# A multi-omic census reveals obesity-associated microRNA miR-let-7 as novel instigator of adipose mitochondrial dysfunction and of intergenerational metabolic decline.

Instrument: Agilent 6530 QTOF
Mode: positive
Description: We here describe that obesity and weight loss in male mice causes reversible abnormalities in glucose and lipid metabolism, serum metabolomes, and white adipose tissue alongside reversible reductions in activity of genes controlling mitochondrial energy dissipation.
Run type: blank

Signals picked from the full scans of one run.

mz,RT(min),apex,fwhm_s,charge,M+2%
224.127,2.06,1.1e3,22,-,-
329.008,2.07,3.7e3,3,-,-
313.037,2.07,2.9e3,4,-,-
299.046,2.07,2.6e3,3,-,-
159.970,2.07,1.4e3,3,-,-
287.891,2.07,1.1e3,8,-,-
152.026,2.07,1.0e3,10,-,-
156.968,2.07,7.8e2,3,-,-
289.068,2.09,2.9e3,4,-,-
187.057,2.09,1.2e3,4,-,-
419.314,2.10,1.0e3,14,-,-
311.047,2.10,8.6e2,3,-,-
243.094,2.10,3.4e3,4,-,-
200.994,2.10,8.1e2,2,-,-
110.010,2.11,2.3e3,59,-,-
259.068,2.11,1.1e3,4,-,-
143.130,2.11,8.6e2,8,-,-
184.986,2.12,1.7e3,7,-,-
183.989,2.12,1.6e3,2,-,-
113.962,2.12,1.0e3,9,-,-
128.069,2.12,7.9e2,3,-,-
123.056,2.13,1.0e3,6,-,-
199.028,2.13,9.5e2,13,-,-
160.002,2.13,7.7e2,2,-,-
173.076,2.13,1.3e3,7,-,-
100.157,2.13,8.8e2,9,-,-
247.942,2.13,8.5e2,9,-,-
143.995,2.14,9.9e2,4,-,-
158.103,2.15,8.9e2,3,-,-
197.998,2.15,1.3e3,7,-,-
143.992,2.15,8.8e2,4,-,-
109.947,2.16,8.8e2,6,-,-
419.316,2.16,7.9e2,4,-,-
102.127,2.16,1.1e3,20,-,-
694.137,2.16,8.4e2,8,-,-
200.993,2.16,7.9e2,1,-,-
225.996,2.17,8.4e2,7,-,-
144.036,2.18,1.5e3,34,-,-
140.965,2.18,1.2e3,6,-,-
60.986,2.18,1.0e3,7,-,-
149.951,2.18,8.0e2,3,-,-
140.961,2.19,1.4e3,18,-,-
195.121,2.19,9.2e2,17,-,-
96.963,2.19,9.0e2,8,-,-
142.056,2.20,1.4e3,11,-,-
96.960,2.20,8.3e2,7,-,-
144.980,2.21,8.1e2,10,-,-
257.967,2.21,1.6e3,90,-,-
60.046,2.21,1.2e3,14,-,-
82.023,2.22,9.6e2,11,-,-
128.068,2.22,9.2e2,14,-,-
100.155,2.22,7.6e2,3,-,-
217.103,2.22,9.8e2,20,-,-
154.967,2.23,2.1e3,51,-,-
391.283,2.23,2.0e3,132,1,-
178.122,2.23,1.6e3,47,-,-
224.131,2.23,8.5e2,2,-,-
199.029,2.23,8.0e2,5,-,-
89.004,2.25,9.2e2,4,-,-
146.068,2.25,1.2e3,10,-,-
130.966,2.25,1.2e3,22,-,-
142.088,2.25,9.1e2,14,-,-
109.076,2.26,1.2e3,15,-,-
197.998,2.26,1.2e3,7,-,-
158.102,2.26,9.4e2,8,-,-
247.939,2.26,9.1e2,4,-,-
145.037,2.27,1.4e3,20,-,-
236.938,2.27,1.0e3,3,-,-
234.949,2.27,9.9e2,15,-,-
109.946,2.27,8.6e2,3,-,-
143.993,2.28,1.1e3,3,-,-
413.264,2.28,1.0e3,20,-,-
135.101,2.28,1.9e3,3,-,-
142.052,2.29,1.3e3,2,-,-
413.268,2.29,9.1e2,5,-,-
117.092,2.29,9.0e2,3,-,-
200.994,2.29,8.2e2,7,-,-
157.084,2.30,1.4e3,3,-,-
60.047,2.31,1.0e3,4,-,-
143.132,2.31,8.2e2,2,-,-
123.055,2.32,1.0e3,8,-,-
113.962,2.33,1.1e3,9,-,-
236.942,2.33,9.4e2,5,-,-
224.127,2.33,8.7e2,13,-,-
159.005,2.33,2.6e3,22,-,-
172.959,2.33,8.1e2,5,-,-
180.990,2.34,1.9e3,27,-,-
142.054,2.34,1.4e3,2,-,-
60.986,2.34,8.3e2,7,-,-
144.979,2.34,8.0e2,6,-,-
274.125,2.35,2.9e3,3,-,-
247.943,2.36,9.2e2,13,-,-
234.997,2.36,7.7e2,3,-,-
108.962,2.37,1.1e3,6,-,-
132.003,2.37,8.5e2,8,-,-
142.086,2.37,8.2e2,2,-,-
234.950,2.37,7.6e2,4,-,-
184.986,2.38,1.9e3,22,-,-
140.961,2.38,1.4e3,3,-,-
236.940,2.39,9.3e2,10,-,-
100.155,2.39,8.6e2,6,-,-
146.070,2.40,1.2e3,15,-,-
944.993,2.40,1.1e3,60,-,-
151.095,2.40,9.1e2,12,-,-
128.072,2.40,7.8e2,2,-,-
156.044,2.40,1.4e3,3,-,-
199.027,2.40,1.0e3,9,-,-
263.076,2.42,2.7e3,55,-,-
195.121,2.42,1.1e3,4,-,-
716.123,2.42,1.1e3,48,1,-
130.966,2.42,7.9e2,5,-,-
197.999,2.42,1.1e3,9,-,-
419.314,2.43,9.8e2,17,-,-
102.125,2.43,7.7e2,4,-,-
199.990,2.43,7.8e2,6,-,-
225.997,2.44,9.6e2,5,-,-
143.993,2.44,8.9e2,7,-,-
230.101,2.44,7.7e2,3,-,-
110.010,2.44,1.9e3,20,-,-
142.055,2.45,1.4e3,4,-,-
198.000,2.45,1.0e3,4,-,-
100.157,2.45,7.8e2,8,-,-
259.126,2.45,2.7e3,3,-,-
143.130,2.45,8.1e2,2,-,-
142.086,2.45,7.8e2,7,-,-
224.127,2.46,1.1e3,8,-,-
234.949,2.46,9.6e2,16,-,-
130.964,2.46,8.1e2,5,-,-
263.078,2.47,2.2e3,5,-,-
419.313,2.47,9.8e2,4,-,-
194.983,2.47,9.5e2,3,-,-
144.983,2.47,8.4e2,5,-,-
261.992,2.47,7.9e2,3,-,-
315.999,2.47,2.8e3,4,-,-
140.964,2.47,1.6e3,9,-,-
156.043,2.47,1.6e3,3,-,-
172.956,2.47,1.0e3,19,-,-
136.056,2.48,1.7e3,23,-,-
139.964,2.49,2.1e3,26,-,-
138.967,2.49,8.9e2,3,-,-
88.981,2.50,7.8e2,7,-,-
236.113,2.51,1.1e3,3,-,-
209.041,2.51,1.1e3,2,-,-
269.181,2.51,1.0e3,2,-,-
274.071,2.51,9.2e2,3,-,-
264.998,2.51,9.1e2,3,-,-
218.994,2.52,2.2e3,3,-,-
249.026,2.52,1.5e3,2,-,-
45.035,2.52,1.5e3,4,-,-
183.101,2.52,1.4e3,3,-,-
203.031,2.52,1.4e3,4,-,-
287.889,2.52,9.1e2,7,-,-
103.039,2.52,2.8e3,3,-,-
87.044,2.52,1.3e3,3,-,-
235.044,2.53,2.4e3,3,-,-
196.151,2.53,1.1e3,2,-,-
235.047,2.53,2.2e3,3,-,-
95.026,2.53,8.5e2,2,-,-
133.086,2.54,2.3e3,2,-,-
109.947,2.54,7.8e2,4,-,-
132.006,2.55,8.9e2,2,-,-
143.993,2.55,8.6e2,3,-,-
207.986,2.55,1.8e3,14,-,-
149.987,2.55,1.8e3,59,-,-
140.961,2.55,1.3e3,17,-,-
132.003,2.55,1.0e3,3,-,-
287.892,2.55,8.7e2,3,-,-
258.092,2.56,1.3e3,2,-,-
108.961,2.56,1.1e3,22,-,-
230.098,2.58,9.2e2,3,-,-
178.123,2.59,1.6e3,20,-,-
130.967,2.59,1.1e3,15,-,-
236.937,2.59,9.0e2,3,-,-
152.032,2.59,8.8e2,8,-,-
172.955,2.59,8.4e2,6,-,-
234.952,2.59,7.7e2,2,-,-
257.964,2.59,1.3e3,5,-,-
88.509,2.59,1.2e3,10,-,-
200.994,2.59,9.0e2,11,-,-
142.055,2.60,1.2e3,2,-,-
194.120,2.60,1.1e3,3,-,-
143.993,2.60,7.7e2,2,-,-
159.968,2.61,1.5e3,36,-,-
224.126,2.61,1.1e3,5,-,-
287.888,2.61,1.0e3,4,-,-
128.065,2.62,7.8e2,3,-,-
183.987,2.63,1.8e3,67,-,-
224.124,2.64,1.0e3,2,-,-
100.157,2.64,9.4e2,9,-,-
151.035,2.65,1.7e3,44,-,-
156.047,2.66,1.3e3,7,-,-
271.914,2.66,9.4e2,2,-,-
186.975,2.66,8.6e2,9,-,-
136.058,2.66,1.5e3,16,-,-
61.065,2.68,1.6e3,5,-,-
201.005,2.68,1.2e3,3,-,-
132.003,2.68,1.0e3,7,-,-
84.081,2.69,3.7e3,5,-,-
144.036,2.69,1.5e3,3,-,-
42.035,2.69,3.1e3,4,-,-
159.005,2.69,2.4e3,10,-,-
217.103,2.69,1.0e3,17,-,-
195.124,2.69,8.9e2,6,-,-
98.984,2.70,3.2e3,8,-,-
102.088,2.70,9.8e2,8,-,-
172.955,2.70,9.5e2,4,-,-
102.126,2.70,9.1e2,35,-,-
960.967,2.70,8.0e2,39,-,-
201.000,2.70,1.3e3,3,-,-
113.961,2.71,8.8e2,3,-,-
138.964,2.71,1.1e3,14,-,-
224.128,2.71,1.0e3,7,-,-
142.088,2.71,8.6e2,3,-,-
124.086,2.72,1.6e3,23,-,-
247.945,2.72,8.9e2,9,-,-
145.036,2.72,1.4e3,22,-,-
413.264,2.72,1.0e3,11,-,-
716.121,2.72,8.8e2,19,-,-
154.967,2.73,2.7e3,100,-,-
109.946,2.74,9.1e2,10,-,-
89.008,2.74,9.8e2,14,-,-
100.154,2.75,9.4e2,2,-,-
236.941,2.75,9.1e2,17,-,-
198.000,2.75,1.1e3,17,-,-
230.100,2.75,9.9e2,4,-,-
110.010,2.76,2.1e3,35,-,-
178.138,2.76,1.5e3,2,-,-
172.957,2.76,9.1e2,18,-,-
113.964,2.76,8.0e2,4,-,-
144.037,2.77,1.8e3,16,-,-
181.987,2.77,1.5e3,63,-,-
60.986,2.77,8.0e2,2,-,-
694.141,2.77,9.6e2,35,-,-
152.029,2.77,8.8e2,7,-,-
226.000,2.77,8.7e2,5,-,-
199.991,2.79,8.1e2,20,-,-
419.316,2.79,1.0e3,6,-,-
234.951,2.79,8.2e2,7,-,-
137.964,2.80,9.5e2,9,-,-
247.943,2.80,8.6e2,5,-,-
184.985,2.81,1.7e3,6,-,-
207.983,2.81,1.4e3,3,-,-
145.038,2.82,1.1e3,4,-,-
142.087,2.82,8.3e2,14,-,-
140.962,2.84,1.4e3,5,-,-
143.994,2.84,7.9e2,2,-,-
159.003,2.85,2.2e3,10,-,-
225.995,2.85,8.9e2,4,-,-
60.986,2.86,8.8e2,7,-,-
287.892,2.86,8.3e2,2,-,-
82.021,2.86,7.9e2,5,-,-
413.266,2.87,1.1e3,7,-,-
110.013,2.88,2.1e3,3,-,-
123.055,2.88,1.2e3,12,-,-
224.125,2.88,1.0e3,9,-,-
193.929,2.88,8.6e2,11,-,-
140.068,2.88,2.0e3,26,-,-
195.121,2.88,8.6e2,12,-,-
128.067,2.88,8.3e2,4,-,-
146.070,2.89,1.3e3,18,-,-
156.043,2.90,1.5e3,13,-,-
197.997,2.90,1.1e3,8,-,-
136.055,2.91,2.0e3,47,-,-
145.035,2.91,1.1e3,2,-,-
139.965,2.91,2.4e3,43,-,-
234.135,2.91,1.2e3,3,-,-
184.985,2.92,1.8e3,43,-,-
124.086,2.92,1.7e3,4,-,-
146.071,2.93,1.0e3,3,-,-
217.107,2.93,9.0e2,3,-,-
123.095,2.93,8.8e2,3,-,-
140.962,2.93,1.2e3,3,-,-
224.127,2.93,1.0e3,1,-,-
159.007,2.94,2.3e3,5,-,-
225.997,2.94,8.2e2,14,-,-
195.993,2.95,1.6e3,20,-,-
419.315,2.95,9.8e2,10,-,-
234.949,2.96,1.0e3,9,-,-
143.132,2.96,8.7e2,3,-,-
130.045,2.97,1.5e3,2,-,-
186.974,2.97,9.6e2,3,-,-
143.957,2.97,8.2e2,4,-,-
180.990,2.97,2.0e3,43,-,-
142.089,2.97,8.3e2,10,-,-
198.001,2.98,1.0e3,3,-,-
146.069,3.00,1.4e3,12,-,-
158.103,3.00,8.4e2,6,-,-
181.987,3.00,1.5e3,19,-,-
96.962,3.00,1.2e3,26,-,-
303.016,3.00,7.8e2,9,-,-
145.037,3.01,1.5e3,8,-,-
193.928,3.01,9.7e2,5,-,-
144.036,3.02,1.4e3,11,-,-
247.945,3.02,7.9e2,6,-,-
413.266,3.02,1.0e3,4,-,-
140.961,3.03,1.3e3,2,-,-
234.948,3.04,9.3e2,2,-,-
419.313,3.04,9.1e2,12,-,-
247.941,3.04,8.0e2,3,-,-
143.994,3.06,1.1e3,16,-,-
132.003,3.06,9.1e2,22,-,-
159.968,3.06,1.6e3,26,-,-
130.965,3.06,9.8e2,29,-,-
142.055,3.07,1.4e3,26,-,-
89.007,3.07,1.0e3,6,-,-
136.053,3.07,1.7e3,4,-,-
413.264,3.07,1.0e3,13,-,-
151.036,3.08,1.4e3,2,-,-
413.268,3.08,9.2e2,3,-,-
287.890,3.09,7.8e2,14,-,-
193.927,3.09,7.7e2,4,-,-
156.969,3.10,8.3e2,8,-,-
159.005,3.11,2.4e3,32,-,-
138.965,3.11,1.2e3,23,-,-
109.945,3.11,9.5e2,9,-,-
132.102,3.11,7.8e2,6,-,-
271.914,3.12,7.9e2,10,-,-
110.011,3.13,2.1e3,58,-,-
100.156,3.13,1.0e3,15,-,-
193.931,3.15,9.1e2,2,-,-
172.956,3.15,9.0e2,7,-,-
234.949,3.15,8.6e2,5,-,-
234.997,3.15,7.9e2,4,-,-
195.124,3.15,7.6e2,4,-,-
234.028,3.16,1.0e3,4,-,-
177.129,3.17,1.6e3,2,-,-
156.045,3.17,1.6e3,9,-,-
144.034,3.17,1.3e3,3,-,-
198.110,3.17,1.2e3,2,-,-
287.892,3.17,9.0e2,7,-,-
111.014,3.17,8.1e2,5,-,-
183.987,3.17,1.8e3,27,-,-
115.075,3.17,1.1e3,4,-,-
60.046,3.18,1.5e3,28,-,-
183.986,3.18,1.8e3,10,-,-
217.104,3.18,9.0e2,13,-,-
195.121,3.19,9.4e2,2,-,-
158.104,3.19,8.7e2,3,-,-
145.035,3.21,1.3e3,16,-,-
152.105,3.21,1.3e3,2,-,-
144.983,3.21,8.7e2,9,-,-
959.964,3.22,3.1e3,60,-,-
151.094,3.22,1.0e3,7,-,-
56.943,3.22,1.2e3,33,-,-
60.049,3.22,1.1e3,6,-,-
132.003,3.22,9.6e2,12,-,-
294.017,3.23,9.1e2,4,-,-
151.035,3.23,1.8e3,27,-,-
197.999,3.23,1.0e3,19,-,-
960.965,3.23,8.9e2,18,-,-
193.929,3.24,9.5e2,7,-,-
123.057,3.24,9.5e2,2,-,-
172.959,3.24,8.0e2,3,-,-
143.960,3.24,1.2e3,12,-,-
140.963,3.25,1.4e3,16,-,-
109.078,3.25,8.3e2,2,-,-
159.971,3.25,1.4e3,8,-,-
149.987,3.26,1.6e3,48,-,-
108.961,3.26,1.4e3,52,-,-
109.076,3.27,1.1e3,15,-,-
181.987,3.28,1.3e3,8,-,-
419.313,3.28,9.1e2,5,-,-
225.996,3.28,8.0e2,4,-,-
287.888,3.29,9.2e2,12,-,-
195.994,3.29,1.6e3,10,-,-
236.940,3.30,7.6e2,15,-,-
223.993,3.31,2.9e3,77,-,-
146.070,3.31,1.3e3,23,-,-
413.263,3.31,9.8e2,3,-,-
199.990,3.31,8.0e2,4,-,-
109.945,3.32,9.9e2,6,-,-
110.012,3.33,1.7e3,8,-,-
144.036,3.33,1.4e3,11,-,-
303.013,3.33,8.2e2,9,-,-
82.023,3.34,8.8e2,12,-,-
143.130,3.35,8.7e2,4,-,-
145.040,3.35,1.0e3,4,-,-
199.025,3.35,9.3e2,14,-,-
139.050,3.35,7.7e2,7,-,-
172.958,3.36,1.0e3,25,-,-
225.997,3.36,9.5e2,11,-,-
109.945,3.37,1.1e3,7,-,-
224.126,3.38,1.3e3,32,-,-
694.140,3.38,9.6e2,53,-,-
72.987,3.38,8.7e2,2,-,-
144.036,3.38,1.3e3,2,-,-
130.045,3.39,1.6e3,5,-,-
102.128,3.39,1.2e3,18,-,-
142.053,3.40,1.1e3,6,-,-
158.104,3.40,7.9e2,3,-,-
247.946,3.41,7.6e2,3,-,-
183.988,3.42,1.6e3,9,-,-
180.990,3.42,1.5e3,25,-,-
82.022,3.43,1.1e3,5,-,-
138.965,3.43,1.0e3,12,-,-
139.963,3.44,1.8e3,4,-,-
413.265,3.44,1.3e3,15,-,-
139.050,3.44,9.5e2,8,-,-
144.982,3.44,1.1e3,14,-,-
183.990,3.45,1.1e3,6,-,-
